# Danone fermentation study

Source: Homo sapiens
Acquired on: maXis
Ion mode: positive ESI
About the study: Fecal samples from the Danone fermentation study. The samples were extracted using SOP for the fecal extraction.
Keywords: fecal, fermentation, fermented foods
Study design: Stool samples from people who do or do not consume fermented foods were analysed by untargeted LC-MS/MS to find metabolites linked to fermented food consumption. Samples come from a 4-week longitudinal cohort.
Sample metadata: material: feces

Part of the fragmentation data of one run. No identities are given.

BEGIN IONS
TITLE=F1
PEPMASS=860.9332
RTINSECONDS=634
226.9536 10
306.2012 2
362.9256 2
553.4052 2
584.6674 2
695.5641 2
797.0353 2
802.8920 6
803.2331 6
803.5637 6
803.8879 6
818.3578 2
834.5674 3
836.2577 2
842.5995 2
855.5805 2
856.0631 2
858.3512 2
858.5455 2
858.6033 2
859.2828 4
860.9330 100
END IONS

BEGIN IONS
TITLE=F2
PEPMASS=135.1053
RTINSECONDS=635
91.0556 4
120.0772 4
121.0874 26
123.9658 11
135.1034 100
END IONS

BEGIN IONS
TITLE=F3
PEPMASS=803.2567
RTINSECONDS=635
137.1133 14
158.9662 39
213.1141 13
226.9506 100
269.0013 13
294.9431 16
362.9192 42
409.2939 14
430.9085 43
498.8999 24
505.3350 16
566.8799 13
758.2848 12
776.5216 13
777.5302 14
778.5270 14
778.8488 15
797.2095 13
797.9630 13
800.5495 18
801.2433 23
801.5698 52
END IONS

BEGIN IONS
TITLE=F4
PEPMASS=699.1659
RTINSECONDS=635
158.9660 55
175.1331 8
226.9522 100
231.0945 8
233.1776 10
337.1126 8
362.9288 33
363.9366 9
379.9290 8
430.9124 51
431.9241 8
438.2895 10
439.2924 10
498.8975 11
525.3630 8
554.3727 8
563.3932 10
680.7188 9
695.2272 9
695.4607 9
695.7346 13
696.4639 15
END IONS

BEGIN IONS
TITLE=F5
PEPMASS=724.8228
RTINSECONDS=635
135.0011 3
226.9509 11
420.8820 7
495.2684 3
550.0441 4
685.4406 100
686.4377 24
687.1783 3
687.4365 7
703.4462 6
704.4741 4
705.4586 10
705.8086 13
706.1558 38
706.4863 52
706.7715 6
706.8293 15
707.1428 12
709.7158 3
721.5089 10
722.5072 6
724.8136 33
END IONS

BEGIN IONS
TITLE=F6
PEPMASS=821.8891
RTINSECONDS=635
226.9505 14
294.9343 5
401.9382 5
430.9200 6
583.8691 5
685.4214 5
686.4354 7
706.4869 7
706.8168 6
777.4382 5
785.5251 6
786.5075 5
801.6522 5
802.1964 5
802.8892 39
803.2228 60
803.5571 34
803.8940 15
804.2279 8
806.5481 9
819.6249 6
821.8884 100
END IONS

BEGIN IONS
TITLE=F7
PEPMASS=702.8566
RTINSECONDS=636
90.9785 5
158.9646 35
175.1340 6
226.9514 100
227.9557 5
247.8330 5
267.1766 7
273.1904 7
286.8525 4
362.9222 11
363.9453 4
365.1421 9
380.2445 4
430.9146 33
438.2822 5
447.2933 5
566.8872 10
691.2361 4
698.9448 14
699.4805 12
699.9806 8
701.1324 5
END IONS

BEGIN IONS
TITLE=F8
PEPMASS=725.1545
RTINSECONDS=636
158.9671 9
226.9500 12
294.9290 5
362.9286 6
685.4365 100
686.3893 11
686.4450 38
687.4427 17
688.4406 6
704.9668 5
705.4763 5
705.7939 6
706.1495 45
706.4903 78
706.8238 33
707.1493 8
707.4900 6
708.1528 6
721.4460 5
722.5117 6
723.5048 10
725.1575 93
END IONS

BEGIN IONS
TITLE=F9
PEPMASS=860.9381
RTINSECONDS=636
158.9655 5
226.9510 8
254.9720 2
274.9528 2
362.9261 2
364.2296 2
381.1224 2
454.9626 2
525.8610 3
554.8734 3
556.8650 2
802.8899 5
803.2296 3
803.5504 5
803.8733 3
808.6081 3
837.5736 2
857.5148 2
857.6755 2
858.5876 2
859.0807 2
860.9302 100
END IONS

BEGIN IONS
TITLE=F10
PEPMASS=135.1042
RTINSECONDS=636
117.0676 5
121.0890 27
123.9719 8
135.1054 100
END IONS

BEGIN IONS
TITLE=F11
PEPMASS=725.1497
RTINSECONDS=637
87.0447 5
158.9655 6
226.9511 16
365.1373 5
420.8845 5
685.4377 100
686.4448 49
687.4436 12
690.1213 5
705.4625 5
706.1518 61
706.4861 51
706.8218 24
707.1643 21
707.4775 4
712.3052 11
721.4966 4
722.5104 11
723.0190 4
723.1558 10
723.4856 7
725.1530 85
END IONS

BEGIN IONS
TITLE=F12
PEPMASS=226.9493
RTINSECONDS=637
90.9764 100
158.9637 41
END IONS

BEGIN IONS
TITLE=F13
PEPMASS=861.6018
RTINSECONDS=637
158.9548 2
191.0650 2
226.9555 4
252.8805 2
325.2204 2
420.8949 2
467.3166 2
496.3265 3
525.8547 2
695.5075 2
717.4901 2
767.6248 2
802.8965 4
803.2269 4
803.8925 3
853.6208 2
858.4377 3
859.2856 5
859.6154 7
859.7007 2
859.9671 4
861.6009 100
END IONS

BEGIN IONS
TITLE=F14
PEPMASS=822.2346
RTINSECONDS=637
158.9638 28
226.9503 53
337.1080 6
362.9247 13
400.2416 6
411.1971 6
552.9552 9
727.0992 7
786.0096 7
802.8919 57
803.2151 64
803.5565 50
803.8926 16
806.3828 13
806.5568 8
814.2148 9
814.4459 7
818.1196 7
818.5698 6
820.2307 13
820.5566 15
822.2310 100
END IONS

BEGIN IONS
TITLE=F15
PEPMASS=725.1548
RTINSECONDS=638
87.0444 4
158.9656 5
203.1313 4
226.9512 8
258.1646 7
337.1013 4
420.8826 3
685.4365 56
686.4410 26
687.4357 8
705.4521 3
706.1024 4
706.1523 40
706.4851 35
706.7705 5
706.8218 18
707.1586 6
721.4703 4
723.4401 4
723.4987 9
723.6008 6
725.1533 100
END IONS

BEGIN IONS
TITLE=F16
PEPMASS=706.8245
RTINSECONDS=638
90.9788 3
158.9650 2
226.9512 14
227.9564 3
294.9406 2
306.2173 1
314.2019 2
337.1125 2
362.9231 4
365.1366 8
366.1378 2
389.2496 1
430.9235 3
434.9480 2
438.2895 3
621.4167 1
640.9269 2
704.4702 2
704.7944 2
704.8380 2
704.9614 2
706.8231 100
END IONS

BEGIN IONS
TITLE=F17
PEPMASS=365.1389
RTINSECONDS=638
90.9768 20
151.0254 1
158.9623 12
159.9697 1
160.9655 1
161.0217 1
226.9514 19
227.9584 1
244.1057 1
277.1339 1
298.9652 1
327.0023 1
362.9984 1
363.2712 1
365.1366 100
END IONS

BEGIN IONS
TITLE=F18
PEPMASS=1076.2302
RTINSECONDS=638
158.9689 11
226.9501 77
265.9677 8
294.9366 16
337.1090 9
343.2271 5
362.9258 18
401.9510 6
430.9155 31
498.9097 5
573.1709 5
735.8644 6
770.8568 9
802.8688 8
838.8370 7
882.6040 5
906.8151 10
931.6514 5
1048.1973 8
1052.7140 6
1053.2467 8
1076.2308 100
END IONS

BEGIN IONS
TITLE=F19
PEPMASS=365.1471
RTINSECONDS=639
90.9769 69
158.9643 83
161.0151 3
162.9969 5
226.9511 100
227.9538 6
228.9588 4
296.9909 3
298.9749 4
363.2421 6
END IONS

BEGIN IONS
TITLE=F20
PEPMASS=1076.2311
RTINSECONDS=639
226.9508 58
227.9594 6
270.9896 6
294.9380 7
337.1077 9
362.9301 42
404.9317 6
430.9166 12
498.9016 12
566.8934 7
634.8710 10
702.8741 8
770.7881 7
803.7888 6
838.8300 9
906.8135 7
1048.7269 8
1052.7220 6
1053.2280 7
1053.7455 8
1073.9811 8
1076.2313 100
END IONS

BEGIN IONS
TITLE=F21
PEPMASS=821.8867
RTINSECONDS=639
90.9764 9
158.9651 14
226.9511 32
458.0769 7
498.9087 8
622.7374 6
685.4349 17
742.0297 6
785.5230 11
786.0182 8
786.5188 9
802.8932 58
803.2128 39
803.5645 44
803.8919 27
804.2341 9
807.2427 6
815.6182 6
819.6273 6
819.8970 8
820.2498 13
821.8939 100
END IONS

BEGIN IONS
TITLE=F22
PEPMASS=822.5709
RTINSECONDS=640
226.9507 18
362.9319 10
447.9034 6
498.8942 9
583.8855 7
667.3299 6
768.5355 8
785.5084 9
786.0187 6
802.8887 76
803.2242 89
803.5582 51
803.8832 15
804.2396 8
806.9303 8
819.8964 9
820.1369 6
820.2219 7
820.5540 25
820.8950 8
821.0471 14
822.5672 100
END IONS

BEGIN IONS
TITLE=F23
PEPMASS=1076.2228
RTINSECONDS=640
158.9615 12
161.0200 5
226.9513 54
241.1088 7
294.9329 5
362.9273 15
365.1358 7
396.8880 5
430.9228 17
498.9050 9
502.9345 5
511.2955 5
634.8783 7
702.8580 4
770.8483 9
838.8224 5
1047.2303 10
1047.7380 6
1053.2208 9
1053.7048 7
1072.7853 6
1076.2303 100
END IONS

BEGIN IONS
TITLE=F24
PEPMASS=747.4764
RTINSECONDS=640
88.1129 12
200.9582 14
226.9510 87
270.9865 20
362.9250 19
430.9166 14
643.4340 17
709.3856 33
711.3720 13
724.8147 100
724.9941 16
725.0928 15
725.1456 46
725.4937 51
725.8289 48
726.1230 14
726.1541 15
744.1553 46
744.5003 26
744.8435 27
745.1675 31
745.4820 15
END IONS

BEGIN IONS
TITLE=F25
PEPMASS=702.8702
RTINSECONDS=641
90.9766 8
99.0832 6
158.9638 42
215.1453 5
226.9515 100
227.9564 5
228.8210 7
294.9371 13
362.9262 27
365.1396 17
371.2420 9
430.9190 55
447.2955 7
498.9052 17
554.3725 10
566.8978 15
669.4347 5
689.2699 6
698.9435 13
699.4692 26
699.9693 12
700.8239 9
END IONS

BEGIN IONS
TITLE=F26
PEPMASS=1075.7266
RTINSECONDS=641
158.9657 8
159.9687 6
226.9495 44
232.1029 4
265.9654 7
294.9409 6
337.1120 8
341.2047 6
362.9228 18
366.9720 4
430.9156 18
437.1963 6
566.8875 5
702.8832 5
770.8469 5
770.8854 5
838.8264 5
938.7750 5
1053.2133 6
1053.7388 6
1073.7479 8
1075.7317 100
END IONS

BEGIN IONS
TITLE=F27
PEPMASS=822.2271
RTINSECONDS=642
158.9694 8
226.9524 21
294.9376 8
362.9264 7
430.9109 8
566.8996 6
770.8398 6
785.5151 7
786.5237 8
792.5297 5
802.8873 29
803.2283 35
803.5561 33
803.8936 21
804.2191 9
806.2164 6
810.7410 5
816.4459 5
820.2780 7
820.5627 17
820.6239 6
822.2286 100
END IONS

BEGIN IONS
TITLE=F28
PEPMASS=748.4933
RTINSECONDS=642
132.9867 9
226.9513 50
270.9870 12
273.0814 9
364.9301 8
430.9174 11
437.2155 8
667.9214 10
701.4762 13
706.1536 8
709.3783 13
717.5212 8
724.8205 81
725.1468 100
725.4886 61
725.8252 19
726.1638 36
729.1707 9
744.4943 8
745.1675 17
745.5365 14
745.8275 11
END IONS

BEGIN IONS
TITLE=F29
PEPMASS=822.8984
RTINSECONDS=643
158.9611 15
226.9511 58
270.9768 11
379.9136 16
430.9139 22
769.4299 14
779.3762 16
785.5229 12
786.0199 19
787.1891 12
797.8573 12
802.8878 80
803.2209 74
803.5551 43
803.8824 26
804.2424 14
819.1017 11
819.6409 22
820.2528 30
820.5497 29
821.0471 22
822.9049 100
END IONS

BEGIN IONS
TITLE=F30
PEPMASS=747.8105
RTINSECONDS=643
158.9636 11
226.9516 32
270.9774 10
362.9249 10
430.9087 12
437.1884 11
472.8858 10
540.8910 9
710.3826 11
724.8152 37
725.1450 100
725.2633 9
725.3356 12
725.4944 70
725.8360 65
726.1672 37
726.5076 9
744.1526 27
744.8510 11
745.1672 26
745.6049 17
745.8467 10
END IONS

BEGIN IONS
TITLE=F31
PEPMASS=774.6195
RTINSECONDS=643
90.9751 7
158.9638 33
226.9123 8
226.9514 100
227.9514 10
230.9910 9
326.8913 6
362.9254 29
430.9160 24
498.9048 20
566.8835 7
634.8747 11
706.5084 6
706.6343 52
707.6395 35
708.6456 6
725.4809 6
725.7977 9
726.1504 7
759.6993 6
770.5449 7
771.5031 12
END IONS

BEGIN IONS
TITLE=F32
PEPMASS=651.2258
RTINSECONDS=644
226.9543 14
337.1046 100
338.1082 29
339.1088 3
362.9191 3
379.9154 4
447.9077 8
515.8939 3
643.0680 4
645.0998 4
647.4220 9
647.7628 7
648.0978 7
648.3836 4
648.4359 18
649.3726 3
649.4241 7
649.4917 6
END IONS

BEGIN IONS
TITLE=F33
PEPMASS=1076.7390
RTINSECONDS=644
226.9552 39
227.9524 6
294.9327 5
311.9364 4
362.9253 12
430.9129 18
498.9182 4
536.9869 4
566.8796 4
702.8507 8
707.8989 4
736.2111 4
770.8448 6
838.8489 4
972.9648 4
1046.7151 6
1053.2230 4
1053.7001 5
1060.2220 4
1073.2693 6
1074.1548 4
1076.7328 100
END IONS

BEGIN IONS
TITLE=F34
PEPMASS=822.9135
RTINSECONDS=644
99.0830 31
226.9501 87
258.1655 23
301.2096 19
362.9334 36
391.7595 19
685.4288 18
698.9631 18
786.5295 22
791.2149 20
802.5186 19
802.8879 47
803.2220 100
803.5570 44
803.8986 35
804.5581 18
807.2266 21
819.9192 19
820.2302 26
820.5623 29
821.0678 34
821.3544 26
END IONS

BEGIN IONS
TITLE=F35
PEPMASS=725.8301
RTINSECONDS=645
87.0459 2
117.0919 2
203.1224 2
273.1985 2
420.8871 2
677.4443 2
685.4358 29
686.4384 12
687.4462 3
704.4783 2
706.1337 4
706.4709 5
706.8187 5
709.9848 2
723.1602 2
723.5116 5
723.8400 4
724.1616 3
724.2613 2
725.8315 100
END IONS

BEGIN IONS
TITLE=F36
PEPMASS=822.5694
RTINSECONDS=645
81.0318 6
90.9769 6
158.9660 17
169.0168 5
226.9518 31
342.7154 5
362.9348 7
399.2988 5
785.5228 7
786.0135 8
786.5219 7
802.1926 6
802.8843 14
803.2215 24
803.5493 19
803.9001 11
804.5441 5
806.9121 7
820.2328 7
820.5656 15
821.0183 7
822.5640 100
END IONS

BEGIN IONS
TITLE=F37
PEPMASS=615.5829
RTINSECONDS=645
90.9737 5
174.0197 5
226.9514 6
243.9383 4
305.7997 4
307.3135 6
308.2897 8
308.3190 6
309.3029 6
310.3006 4
313.2050 4
357.2045 4
362.9378 7
503.9493 5
514.0034 5
573.8096 5
611.8915 10
612.4044 14
612.7407 5
612.8956 6
613.4142 6
615.5800 100
END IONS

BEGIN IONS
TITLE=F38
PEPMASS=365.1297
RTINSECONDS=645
90.9763 90
130.1587 4
158.9650 69
160.9649 3
162.9989 8
184.8867 6
226.9515 100
227.9533 12
228.9998 5
231.1401 3
243.0925 9
281.3522 4
299.1244 4
363.2433 8
END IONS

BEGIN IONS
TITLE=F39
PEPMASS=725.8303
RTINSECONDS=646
87.0438 3
216.9184 4
226.9529 7
273.1682 2
402.9393 2
438.2833 2
685.4345 32
686.4397 11
687.4489 4
705.4634 4
706.1508 5
706.4802 5
706.8188 4
709.4760 4
709.8223 3
723.1640 5
723.4996 3
723.6148 3
724.2395 2
725.8324 100
END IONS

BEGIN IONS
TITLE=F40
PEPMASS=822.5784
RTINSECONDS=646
157.1031 5
158.9622 13
226.9531 20
230.9846 7
430.9193 8
565.4454 5
685.4427 5
786.0137 9
787.0191 8
797.8522 7
802.8873 20
803.2183 20
803.5507 20
803.8924 11
804.2289 9
806.5693 6
814.6824 5
819.5974 5
819.8981 7
820.5474 14
821.0599 9
822.5688 100
END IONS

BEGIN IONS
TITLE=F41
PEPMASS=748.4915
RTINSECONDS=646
158.9687 10
200.9604 10
226.9503 31
268.9558 14
270.9754 10
437.2011 11
696.7950 10
703.9625 10
709.3834 20
724.8110 50
725.1387 49
725.3019 11
725.3519 17
725.4916 89
725.5925 17
725.8282 100
726.1687 54
726.5031 39
744.8457 16
745.1799 40
745.4939 18
745.6329 11
END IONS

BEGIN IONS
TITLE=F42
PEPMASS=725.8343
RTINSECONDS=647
117.0889 2
226.9506 6
401.9312 1
420.8902 2
663.4642 1
685.4330 17
686.4412 9
687.4391 2
705.4731 2
706.1796 1
722.7354 1
723.5007 4
723.8416 3
724.0033 2
724.1865 2
724.2486 2
725.8328 100
END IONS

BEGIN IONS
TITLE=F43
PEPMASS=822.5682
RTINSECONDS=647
158.9647 5
226.9519 36
243.9446 5
362.9239 11
498.8976 8
505.3190 6
521.8813 6
622.7607 6
685.4330 17
797.5090 6
797.8578 6
798.5380 6
802.5534 11
802.8613 5
803.2195 15
803.2672 6
803.5549 10
803.8915 8
804.2275 5
820.5507 15
820.8990 7
822.5666 100
END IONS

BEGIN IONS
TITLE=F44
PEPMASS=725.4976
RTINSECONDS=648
117.0906 2
158.9631 2
203.1316 2
226.9501 3
267.1777 2
298.9651 2
322.2058 2
337.1007 2
619.3953 2
680.9642 2
685.4370 24
685.5557 2
686.4337 11
687.4518 2
705.4600 2
706.4927 2
709.4819 2
722.5068 3
723.5013 6
723.6024 2
723.8429 2
725.4957 100
END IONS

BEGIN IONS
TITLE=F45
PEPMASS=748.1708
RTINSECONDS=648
90.9767 9
158.9644 11
200.9535 17
226.9502 51
362.9243 8
540.9470 9
615.5663 9
706.1375 12
709.3799 13
724.8248 24
725.1498 36
725.4930 94
725.7069 9
725.8300 69
726.1660 100
726.4993 30
726.8212 11
744.5009 31
744.8275 33
745.1750 17
745.5074 13
746.1800 13
END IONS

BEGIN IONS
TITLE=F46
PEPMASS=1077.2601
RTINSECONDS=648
158.9635 14
200.9514 6
226.9488 41
227.9531 7
301.2051 5
362.9347 11
401.9365 6
430.9128 13
431.9235 5
432.9679 6
498.9078 7
702.8620 6
770.8505 11
771.8564 7
838.8448 6
945.7112 5
1046.7046 7
1053.2128 7
1073.2450 8
1074.8025 7
1075.7268 76
1077.2554 100
END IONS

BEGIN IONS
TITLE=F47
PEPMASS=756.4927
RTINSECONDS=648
132.9920 17
158.9646 13
216.9264 13
226.9510 46
270.9698 24
276.8389 11
298.9796 11
351.2064 11
352.8113 12
443.9839 14
457.2847 11
484.9614 11
704.4746 11
725.4669 21
725.7922 11
734.5027 11
735.1401 11
738.5218 20
743.6575 23
753.0051 10
753.5280 22
756.4988 100
END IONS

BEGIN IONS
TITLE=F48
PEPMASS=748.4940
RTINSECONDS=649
158.9630 12
184.8937 5
226.9536 33
229.9719 7
342.9667 6
618.4225 5
709.3784 6
724.8130 30
724.8885 5
725.1547 19
725.4964 100
725.7721 9
725.8372 56
726.1665 36
726.5128 32
726.8398 9
744.3373 6
744.4936 12
744.8293 27
745.1610 14
745.4800 6
748.4972 7
END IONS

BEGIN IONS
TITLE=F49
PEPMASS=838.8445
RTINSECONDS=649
158.9643 22
226.9218 5
226.9512 100
294.9350 6
353.0149 5
362.9253 27
367.4462 6
430.9175 29
498.8964 7
566.8870 33
567.9041 6
572.9902 4
634.8745 6
702.8665 20
703.8723 5
706.6375 11
783.5543 5
822.2253 5
823.3495 9
836.5629 6
836.5843 7
836.9106 7
END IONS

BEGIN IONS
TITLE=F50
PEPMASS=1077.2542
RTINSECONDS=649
158.9689 3
176.0047 3
200.9499 4
226.9512 40
227.9342 4
303.1335 3
338.1144 4
362.9255 13
366.9739 3
418.7951 3
430.9120 12
498.9060 4
570.9142 3
608.8862 4
702.8671 10
768.1905 4
770.8512 7
838.8140 6
840.8375 4
1073.2501 4
1075.7321 42
1077.2527 100
END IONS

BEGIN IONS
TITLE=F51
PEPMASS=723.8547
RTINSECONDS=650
226.9526 28
362.9315 8
385.2710 9
505.3262 8
587.5554 8
614.7991 8
670.7698 10
681.9564 9
685.4352 100
686.4413 52
687.4344 10
709.7376 10
710.4912 9
720.1649 10
720.4753 8
721.5057 22
721.5910 10
END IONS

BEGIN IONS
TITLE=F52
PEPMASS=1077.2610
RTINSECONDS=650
87.0434 5
158.9638 7
161.0242 4
226.9503 30
294.9235 5
362.9247 20
363.9260 5
372.9656 4
430.9071 7
498.9047 5
517.0596 5
595.1475 5
702.8669 7
770.8497 11
906.8474 5
923.5972 6
938.1291 6
1037.7087 5
1053.2183 7
1074.2769 6
1075.7314 41
1077.2581 100
END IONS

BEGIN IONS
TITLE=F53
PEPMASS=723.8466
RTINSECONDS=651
226.9531 22
306.2095 11
362.9232 10
365.0417 10
519.2776 9
525.3418 9
583.4071 12
685.3817 14
685.4411 100
686.4454 42
699.4771 9
709.4885 11
720.1396 13
720.4903 18
721.5189 10
721.6130 9
END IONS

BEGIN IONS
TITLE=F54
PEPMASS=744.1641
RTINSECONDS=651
90.9770 16
150.1278 53
157.1245 14
187.0417 12
200.9468 22
226.9510 93
242.0781 12
294.9423 19
350.9748 12
362.9162 14
384.3761 12
540.8253 17
665.9653 18
678.4785 14
724.8173 26
725.4927 100
725.8341 76
726.1700 52
726.4941 30
741.7328 13
742.5098 20
744.1691 64
END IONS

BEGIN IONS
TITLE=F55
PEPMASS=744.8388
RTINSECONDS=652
150.1296 23
158.9659 13
200.9498 13
226.9522 20
296.1949 7
307.7065 8
430.9127 16
469.9153 7
676.6294 12
725.1742 11
725.3776 8
725.4966 58
725.5936 8
725.7546 12
725.8367 87
726.1697 49
726.5098 25
726.8393 17
742.5104 8
742.8593 14
743.0274 8
744.8425 100
END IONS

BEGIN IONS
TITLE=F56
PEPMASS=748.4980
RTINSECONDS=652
158.9638 40
226.9521 25
243.9456 10
362.9386 17
374.0581 10
437.2011 9
447.9077 9
724.8109 13
725.1516 11
725.5062 100
725.8284 96
726.1720 80
726.5042 23
726.8277 22
744.4906 40
744.5573 9
744.8452 53
745.1771 38
745.5022 39
745.5904 12
745.8447 14
748.5061 17
END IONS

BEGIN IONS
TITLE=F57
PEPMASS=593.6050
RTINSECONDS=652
158.9649 15
177.0150 9
204.9668 9
217.0804 9
234.1620 9
242.2791 9
252.8748 9
282.2784 11
284.9115 10
309.3283 41
310.3124 100
311.3172 18
312.3198 10
318.9797 10
327.3431 27
388.8580 9
425.4376 18
430.9084 12
589.8997 13
590.4359 16
590.5915 12
591.4142 19
END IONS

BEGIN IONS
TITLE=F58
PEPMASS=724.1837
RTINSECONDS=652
226.9499 22
247.8370 12
287.1895 9
344.9092 9
362.9260 11
371.2454 9
409.7700 11
505.3355 15
621.4268 9
646.9837 10
677.4274 10
685.4423 100
686.4406 56
705.4850 9
705.8051 10
706.1346 9
709.4946 10
720.0699 11
720.4788 9
721.4900 16
721.6378 9
722.2881 9
END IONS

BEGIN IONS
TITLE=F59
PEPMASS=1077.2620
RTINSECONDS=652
158.9687 10
226.9148 6
226.9520 36
294.9472 5
329.1763 4
337.1031 10
362.9275 35
364.9296 7
379.9214 4
404.9193 5
430.9143 12
498.8994 6
634.8756 5
702.8562 5
770.8483 5
838.8343 4
906.8319 10
1053.2639 6
1067.2631 5
1073.7562 4
1075.7234 37
1077.2495 100
END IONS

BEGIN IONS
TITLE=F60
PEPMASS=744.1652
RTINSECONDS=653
87.0412 7
145.8388 6
158.9650 10
200.9515 13
226.9531 29
362.9287 9
430.9153 7
676.6237 10
677.7850 5
690.2176 6
725.1744 7
725.4993 65
725.8354 49
725.9315 5
726.1751 29
726.4935 10
729.5078 5
740.6868 6
741.5674 7
742.0029 7
742.5181 8
744.1651 100
END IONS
